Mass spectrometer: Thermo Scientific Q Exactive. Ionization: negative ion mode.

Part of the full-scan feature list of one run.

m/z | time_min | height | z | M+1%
978.017 | 6.45 | 5.9e4 | - | -
676.002 | 6.45 | 5.5e4 | - | -
143.071 | 6.45 | 4.3e4 | - | -
167.054 | 6.47 | 6.3e4 | - | -
180.947 | 6.47 | 4.5e4 | - | -
424.992 | 6.50 | 4.2e4 | - | -
89.043 | 6.52 | 5.2e4 | - | -
624.663 | 6.52 | 5.1e4 | - | -
221.053 | 6.52 | 3.6e4 | - | -
215.071 | 6.54 | 7.8e4 | - | -
499.323 | 6.54 | 6.6e4 | - | -
179.094 | 6.54 | 5.0e4 | - | -
194.065 | 6.54 | 4.8e4 | - | -
89.997 | 6.54 | 4.4e4 | - | -
926.344 | 6.57 | 9.5e4 | - | -
890.510 | 6.57 | 6.6e4 | 1 | 80
219.141 | 6.57 | 5.7e4 | - | -
323.011 | 6.57 | 4.9e4 | - | -
839.671 | 6.57 | 4.7e4 | - | -
137.024 | 6.57 | 4.3e4 | - | -
945.510 | 6.59 | 5.9e4 | - | -
329.153 | 6.59 | 4.3e4 | - | -
728.006 | 6.62 | 6.9e4 | - | -
355.485 | 6.62 | 4.7e4 | - | -
931.258 | 6.62 | 4.5e4 | - | -
183.005 | 6.62 | 4.2e4 | - | -
118.041 | 6.64 | 3.2e5 | - | -
183.061 | 6.64 | 2.9e5 | - | -
783.673 | 6.64 | 2.0e5 | - | -
137.083 | 6.64 | 1.1e5 | - | -
942.015 | 6.64 | 1.0e5 | - | -
74.024 | 6.64 | 9.5e4 | - | -
589.992 | 6.64 | 6.3e4 | - | -
205.040 | 6.64 | 4.2e4 | - | -
293.176 | 6.66 | 1.4e5 | - | -
838.506 | 6.66 | 1.1e5 | - | -
841.335 | 6.66 | 9.9e4 | - | -
927.010 | 6.66 | 8.8e4 | - | -
372.304 | 6.66 | 7.0e4 | - | -
820.339 | 6.66 | 5.7e4 | - | -
478.660 | 6.66 | 5.6e4 | - | -
942.680 | 6.66 | 5.6e4 | - | -
165.078 | 6.69 | 2.6e5 | - | -
220.031 | 6.69 | 1.6e5 | - | -
221.042 | 6.69 | 9.4e4 | - | -
945.343 | 6.69 | 8.6e4 | - | -
925.679 | 6.69 | 8.2e4 | - | -
821.005 | 6.69 | 7.4e4 | - | -
218.934 | 6.69 | 6.5e4 | - | -
251.115 | 6.69 | 5.3e4 | - | -
932.758 | 6.69 | 4.7e4 | - | -
533.658 | 6.71 | 6.6e4 | - | -
693.670 | 6.71 | 5.7e4 | - | -
483.986 | 6.71 | 4.9e4 | - | -
393.278 | 6.73 | 1.1e5 | - | -
917.013 | 6.73 | 7.0e4 | - | -
367.244 | 6.73 | 4.1e4 | - | -
930.261 | 6.73 | 4.0e4 | - | -
766.005 | 6.76 | 1.5e5 | - | -
891.009 | 6.76 | 7.0e4 | - | -
747.005 | 6.76 | 3.9e4 | - | -
676.335 | 6.78 | 1.1e5 | - | -
365.247 | 6.78 | 7.5e4 | - | -
819.007 | 6.78 | 5.8e4 | - | -
585.998 | 6.81 | 5.7e4 | - | -
756.505 | 6.81 | 5.2e4 | - | -
518.656 | 6.83 | 1.6e5 | - | -
141.029 | 6.83 | 1.0e5 | - | -
837.508 | 6.83 | 9.7e4 | - | -
916.512 | 6.83 | 5.9e4 | - | -
184.000 | 6.83 | 4.2e4 | - | -
604.332 | 6.85 | 8.6e4 | - | -
728.671 | 6.85 | 7.3e4 | - | -
839.505 | 6.85 | 6.9e4 | - | -
604.997 | 6.88 | 1.0e5 | - | -
241.031 | 6.90 | 1.6e5 | - | -
410.652 | 6.90 | 1.3e5 | - | -
586.664 | 6.90 | 1.1e5 | - | -
392.319 | 6.93 | 1.1e5 | - | -
149.024 | 6.93 | 9.1e4 | - | -
876.005 | 6.93 | 7.5e4 | - | -
838.340 | 6.93 | 7.0e4 | - | -
819.673 | 6.93 | 6.8e4 | - | -
749.668 | 6.93 | 6.4e4 | - | -
872.676 | 6.95 | 1.8e5 | - | -
677.000 | 6.95 | 1.6e5 | - | -
501.654 | 6.95 | 1.6e5 | - | -
408.655 | 6.95 | 1.2e5 | - | -
142.918 | 6.95 | 1.2e5 | - | -
140.922 | 6.95 | 1.2e5 | - | -
70.927 | 6.95 | 1.2e5 | - | -
639.668 | 6.95 | 1.2e5 | - | -
978.682 | 6.95 | 1.1e5 | - | -
875.339 | 6.95 | 1.1e5 | - | -
252.055 | 6.95 | 1.0e5 | - | -
87.946 | 6.95 | 9.6e4 | - | -
821.003 | 6.95 | 8.9e4 | - | -
799.343 | 6.95 | 8.5e4 | - | -
72.923 | 6.95 | 8.5e4 | - | -
195.889 | 6.95 | 8.2e4 | - | -
193.893 | 6.95 | 6.7e4 | - | -
656.670 | 6.95 | 6.6e4 | - | -
89.942 | 6.95 | 6.2e4 | - | -
696.665 | 6.97 | 3.9e5 | - | -
385.482 | 6.97 | 3.7e5 | - | -
352.989 | 6.97 | 3.6e5 | - | -
427.654 | 6.97 | 3.6e5 | - | -
551.994 | 6.97 | 3.5e5 | - | -
426.988 | 6.97 | 3.4e5 | - | -
275.481 | 6.97 | 3.3e5 | - | -
783.007 | 6.97 | 3.3e5 | 1 | 77
146.967 | 6.97 | 3.3e5 | - | -
445.988 | 6.97 | 3.2e5 | - | -
697.331 | 6.97 | 2.8e5 | - | -
444.656 | 6.97 | 2.8e5 | - | -
543.493 | 6.97 | 2.8e5 | - | -
551.328 | 6.97 | 2.8e5 | - | -
553.992 | 6.97 | 2.4e5 | - | -
480.657 | 6.97 | 2.4e5 | - | -
569.995 | 6.97 | 2.3e5 | - | -
595.498 | 6.97 | 2.3e5 | - | -
692.671 | 6.97 | 2.2e5 | - | -
568.997 | 6.97 | 2.2e5 | - | -
326.488 | 6.97 | 2.2e5 | - | -
550.663 | 6.97 | 2.1e5 | - | -
274.483 | 6.97 | 2.1e5 | - | -
659.332 | 6.97 | 2.0e5 | - | -
642.995 | 6.97 | 2.0e5 | - | -
443.991 | 6.97 | 2.0e5 | - | -
802.005 | 6.97 | 2.0e5 | - | -
359.979 | 6.97 | 1.9e5 | - | -
786.335 | 6.97 | 1.8e5 | - | -
458.996 | 6.97 | 1.8e5 | - | -
803.337 | 6.97 | 1.8e5 | - | -
463.655 | 6.97 | 1.8e5 | - | -
598.494 | 6.97 | 1.7e5 | - | -
307.974 | 6.97 | 1.7e5 | - | -
447.319 | 6.97 | 1.7e5 | - | -
785.669 | 6.97 | 1.7e5 | - | -
658.667 | 6.97 | 1.7e5 | - | -
873.342 | 6.97 | 1.7e5 | - | -
439.484 | 6.97 | 1.6e5 | - | -
678.331 | 6.97 | 1.6e5 | - | -
425.657 | 6.97 | 1.6e5 | - | -
697.997 | 6.97 | 1.6e5 | - | -
541.496 | 6.97 | 1.5e5 | - | -
800.675 | 6.97 | 1.4e5 | - | -
443.325 | 6.97 | 1.4e5 | - | -
730.669 | 6.97 | 1.4e5 | 3 | 71
871.344 | 6.97 | 1.4e5 | - | -
661.329 | 6.97 | 1.4e5 | - | -
459.994 | 6.97 | 1.3e5 | - | -
765.339 | 6.97 | 1.3e5 | - | -
333.477 | 6.97 | 1.3e5 | - | -
360.978 | 6.97 | 1.3e5 | - | -
571.992 | 6.97 | 1.3e5 | - | -
606.995 | 6.97 | 1.2e5 | - | -
764.673 | 6.97 | 1.2e5 | - | -
461.659 | 6.97 | 1.1e5 | - | -
781.010 | 6.97 | 1.1e5 | 1 | 79
356.483 | 6.97 | 1.1e5 | - | -
390.988 | 6.97 | 1.1e5 | - | -
643.662 | 6.97 | 1.1e5 | - | -
698.662 | 6.97 | 1.1e5 | - | -
764.007 | 6.97 | 1.1e5 | - | -
141.973 | 6.97 | 1.1e5 | - | -
980.679 | 6.97 | 1.0e5 | - | -
804.669 | 6.97 | 9.1e4 | - | -
465.653 | 6.97 | 8.7e4 | - | -
917.511 | 6.97 | 8.4e4 | 1 | 84
273.484 | 6.97 | 8.0e4 | - | -
944.511 | 6.97 | 7.8e4 | 2 | 166
757.503 | 6.97 | 7.6e4 | - | -
357.482 | 6.97 | 7.4e4 | - | -
661.995 | 6.97 | 7.0e4 | - | -
925.013 | 6.97 | 6.7e4 | - | -
620.003 | 6.97 | 6.7e4 | - | -
942.680 | 6.97 | 6.3e4 | 3 | 164
705.498 | 6.97 | 6.2e4 | - | -
693.337 | 7.00 | 4.0e5 | 1 | 24
252.974 | 7.00 | 4.0e5 | - | -
500.988 | 7.00 | 3.8e5 | - | -
836.676 | 7.00 | 3.7e5 | 3 | 93
516.659 | 7.00 | 3.7e5 | 3 | 84
276.480 | 7.00 | 3.6e5 | - | -
428.320 | 7.00 | 3.5e5 | - | -
466.984 | 7.00 | 3.4e5 | 1 | 21
492.487 | 7.00 | 3.3e5 | 1 | 43
552.660 | 7.00 | 3.3e5 | - | -
445.322 | 7.00 | 3.3e5 | - | -
481.323 | 7.00 | 3.2e5 | - | -
434.491 | 7.00 | 3.1e5 | - | -
438.485 | 7.00 | 3.1e5 | - | -
487.494 | 7.00 | 3.0e5 | - | -
784.338 | 7.00 | 3.0e5 | - | -
496.994 | 7.00 | 3.0e5 | - | -
426.323 | 7.00 | 3.0e5 | - | -
596.496 | 7.00 | 3.0e5 | - | -
513.996 | 7.00 | 2.9e5 | - | -
553.325 | 7.00 | 2.9e5 | - | -
838.672 | 7.00 | 2.9e5 | 3 | 116
514.994 | 7.00 | 2.8e5 | 3 | 77
172.098 | 7.00 | 2.8e5 | - | -
519.987 | 7.00 | 2.7e5 | - | -
944.013 | 7.00 | 2.6e5 | 1 | 50
300.985 | 7.00 | 2.6e5 | - | -
446.653 | 7.00 | 2.4e5 | - | -
732.001 | 7.00 | 2.3e5 | - | -
641.665 | 7.00 | 2.3e5 | - | -
542.494 | 7.00 | 2.2e5 | - | -
544.492 | 7.00 | 2.2e5 | - | -
622.000 | 7.00 | 2.2e5 | - | -
766.670 | 7.00 | 2.1e5 | - | -
428.986 | 7.00 | 2.0e5 | - | -
405.993 | 7.00 | 2.0e5 | - | -
304.979 | 7.00 | 2.0e5 | - | -
409.321 | 7.00 | 2.0e5 | - | -
570.993 | 7.00 | 2.0e5 | - | -
730.004 | 7.00 | 1.9e5 | 1 | 52
406.991 | 7.00 | 1.9e5 | - | -
481.989 | 7.00 | 1.9e5 | - | -
659.998 | 7.00 | 1.9e5 | - | -
482.654 | 7.00 | 1.9e5 | - | -
429.651 | 7.00 | 1.8e5 | - | -
514.661 | 7.00 | 1.8e5 | - | -
496.328 | 7.00 | 1.8e5 | - | -
640.333 | 7.00 | 1.8e5 | - | -
834.678 | 7.00 | 1.7e5 | 3 | 88
642.331 | 7.00 | 1.7e5 | - | -
801.340 | 7.00 | 1.7e5 | - | -
658.000 | 7.00 | 1.7e5 | - | -
462.324 | 7.00 | 1.7e5 | - | -
781.675 | 7.00 | 1.6e5 | - | -
479.992 | 7.00 | 1.6e5 | - | -
386.481 | 7.00 | 1.6e5 | - | -
660.663 | 7.00 | 1.6e5 | - | -
554.657 | 7.00 | 1.5e5 | - | -
588.661 | 7.00 | 1.5e5 | - | -
692.005 | 7.00 | 1.5e5 | - | -
589.326 | 7.00 | 1.5e5 | - | -
606.329 | 7.00 | 1.5e5 | - | -
874.008 | 7.00 | 1.5e5 | - | -
802.671 | 7.00 | 1.5e5 | - | -
464.321 | 7.00 | 1.5e5 | - | -
834.012 | 7.00 | 1.5e5 | - | -
677.666 | 7.00 | 1.4e5 | - | -
678.997 | 7.00 | 1.4e5 | - | -
605.663 | 7.00 | 1.4e5 | - | -
433.493 | 7.00 | 1.4e5 | - | -
767.336 | 7.00 | 1.4e5 | - | -
599.492 | 7.00 | 1.4e5 | 1 | 57
549.997 | 7.00 | 1.4e5 | - | -
519.321 | 7.00 | 1.3e5 | - | -
545.490 | 7.00 | 1.3e5 | - | -
479.326 | 7.00 | 1.3e5 | - | -
874.673 | 7.00 | 1.3e5 | - | -
925.678 | 7.00 | 1.3e5 | - | -
587.330 | 7.00 | 1.3e5 | - | -
836.509 | 7.00 | 1.2e5 | - | -
657.335 | 7.00 | 1.2e5 | - | -
675.669 | 7.00 | 1.2e5 | - | -
626.993 | 7.00 | 1.2e5 | - | -
840.670 | 7.00 | 1.2e5 | 3 | 79
483.320 | 7.00 | 1.2e5 | - | -
589.992 | 7.00 | 1.1e5 | - | -
768.667 | 7.00 | 1.1e5 | - | -
411.318 | 7.00 | 1.1e5 | - | -
486.496 | 7.00 | 1.1e5 | - | -
980.013 | 7.00 | 1.0e5 | - | -
430.317 | 7.00 | 9.8e4 | - | -
927.676 | 7.00 | 9.8e4 | - | -
944.678 | 7.00 | 9.5e4 | 3 | 137
391.653 | 7.00 | 9.3e4 | - | -
176.953 | 7.00 | 9.0e4 | - | -
756.504 | 7.00 | 9.0e4 | - | -
143.970 | 7.00 | 8.2e4 | - | -
732.665 | 7.00 | 7.9e4 | - | -
943.514 | 7.00 | 7.9e4 | - | -
567.000 | 7.00 | 7.8e4 | - | -
440.482 | 7.00 | 7.7e4 | - | -
231.953 | 7.00 | 7.6e4 | - | -
729.005 | 7.00 | 7.5e4 | 3 | 189
447.985 | 7.00 | 7.5e4 | - | -
593.501 | 7.00 | 7.3e4 | - | -
392.985 | 7.00 | 7.1e4 | - | -
639.001 | 7.00 | 6.9e4 | - | -
703.502 | 7.00 | 6.8e4 | - | -
249.977 | 7.00 | 6.4e4 | - | -
355.485 | 7.00 | 6.4e4 | - | -
328.983 | 7.00 | 6.2e4 | - | -
733.996 | 7.00 | 6.0e4 | - | -
180.947 | 7.00 | 5.6e4 | - | -
358.481 | 7.00 | 5.4e4 | - | -
233.950 | 7.00 | 5.3e4 | - | -
110.917 | 7.02 | 3.9e5 | - | -
380.490 | 7.02 | 2.7e5 | - | -
277.478 | 7.02 | 2.2e5 | - | -
105.019 | 7.02 | 1.8e5 | - | -
203.043 | 7.02 | 1.7e5 | - | -
413.981 | 7.02 | 1.6e5 | - | -
872.010 | 7.02 | 1.6e5 | - | -
640.999 | 7.02 | 1.5e5 | - | -
800.009 | 7.02 | 1.5e5 | - | -
782.341 | 7.02 | 1.3e5 | - | -
178.950 | 7.02 | 1.3e5 | - | -
768.002 | 7.02 | 1.2e5 | - | -
842.002 | 7.02 | 1.2e5 | - | -
587.996 | 7.02 | 1.2e5 | - | -
147.066 | 7.02 | 1.1e5 | - | -
278.477 | 7.02 | 1.1e5 | - | -
329.982 | 7.02 | 9.9e4 | - | -
675.003 | 7.02 | 9.8e4 | - | -
330.980 | 7.02 | 9.6e4 | - | -
502.320 | 7.02 | 9.6e4 | - | -
567.998 | 7.02 | 9.5e4 | - | -
291.210 | 7.02 | 9.4e4 | - | -
196.973 | 7.02 | 9.4e4 | - | -
254.971 | 7.02 | 8.7e4 | - | -
623.331 | 7.02 | 8.5e4 | - | -
129.940 | 7.02 | 7.9e4 | - | -
622.665 | 7.02 | 7.8e4 | - | -
319.241 | 7.02 | 7.3e4 | - | -
201.967 | 7.02 | 7.2e4 | - | -
194.976 | 7.02 | 7.0e4 | - | -
677.999 | 7.02 | 6.6e4 | - | -
102.020 | 7.04 | 3.6e5 | - | -
597.495 | 7.04 | 3.0e5 | - | -
623.997 | 7.04 | 3.0e5 | - | -
193.070 | 7.04 | 2.5e5 | - | -
121.033 | 7.04 | 2.2e5 | - | -
624.996 | 7.04 | 2.0e5 | - | -
625.994 | 7.04 | 1.8e5 | - | -
594.499 | 7.04 | 1.4e5 | - | -
621.001 | 7.04 | 1.2e5 | - | -
138.067 | 7.04 | 1.2e5 | - | -
122.045 | 7.04 | 1.1e5 | - | -
192.067 | 7.04 | 9.9e4 | - | -
572.990 | 7.04 | 9.9e4 | - | -
120.049 | 7.04 | 9.8e4 | - | -
164.012 | 7.04 | 9.0e4 | - | -
546.489 | 7.04 | 8.7e4 | - | -
174.105 | 7.04 | 8.0e4 | - | -
702.502 | 7.04 | 7.1e4 | - | -
105.030 | 7.04 | 6.6e4 | - | -
144.067 | 7.07 | 3.4e5 | - | -
622.999 | 7.07 | 2.6e5 | - | -
112.999 | 7.07 | 2.3e5 | - | -
127.015 | 7.07 | 1.6e5 | - | -
130.051 | 7.07 | 1.5e5 | - | -
137.024 | 7.07 | 1.5e5 | - | -
201.113 | 7.07 | 1.1e5 | - | -
163.040 | 7.07 | 8.7e4 | - | -
157.051 | 7.07 | 8.0e4 | - | -
202.929 | 7.07 | 5.1e4 | - | -
198.954 | 7.09 | 3.4e5 | - | -
329.093 | 7.09 | 3.4e5 | - | -
144.870 | 7.09 | 1.7e5 | - | -
146.867 | 7.09 | 1.6e5 | - | -
126.031 | 7.09 | 1.5e5 | - | -
200.932 | 7.09 | 1.4e5 | - | -
198.935 | 7.09 | 1.2e5 | - | -
117.056 | 7.09 | 9.7e4 | - | -
171.066 | 7.09 | 9.7e4 | - | -
186.113 | 7.09 | 8.7e4 | - | -
128.045 | 7.09 | 7.4e4 | - | -
112.040 | 7.09 | 6.7e4 | - | -
215.010 | 7.09 | 6.0e4 | - | -
339.200 | 7.09 | 5.7e4 | - | -
96.922 | 7.11 | 4.1e5 | - | -
87.009 | 7.11 | 3.7e5 | - | -
179.038 | 7.11 | 2.2e5 | - | -
74.024 | 7.11 | 1.8e5 | - | -
98.025 | 7.11 | 1.7e5 | - | -
185.082 | 7.11 | 1.0e5 | - | -
220.971 | 7.11 | 9.5e4 | - | -
128.072 | 7.11 | 8.4e4 | - | -
197.958 | 7.11 | 8.0e4 | - | -
137.083 | 7.11 | 7.9e4 | - | -
145.087 | 7.11 | 5.7e4 | - | -
170.082 | 7.11 | 5.5e4 | - | -
126.904 | 7.11 | 5.3e4 | - | -
114.056 | 7.11 | 5.2e4 | - | -
258.921 | 7.14 | 3.1e5 | - | -
281.249 | 7.14 | 2.9e5 | - | -
171.103 | 7.14 | 2.5e5 | - | -
218.093 | 7.14 | 1.9e5 | - | -
157.087 | 7.14 | 1.9e5 | - | -
143.071 | 7.14 | 1.8e5 | - | -
158.061 | 7.14 | 1.8e5 | - | -
312.908 | 7.14 | 1.6e5 | 1 | 19
118.969 | 7.14 | 1.5e5 | - | -
276.932 | 7.14 | 1.2e5 | - | -
252.942 | 7.14 | 1.1e5 | - | -
128.892 | 7.14 | 1.0e5 | - | -
464.302 | 7.14 | 9.5e4 | - | -
130.889 | 7.14 | 9.4e4 | - | -
335.125 | 7.14 | 9.3e4 | - | -
86.025 | 7.14 | 8.7e4 | - | -
257.925 | 7.14 | 8.0e4 | - | -
263.097 | 7.14 | 7.5e4 | - | -
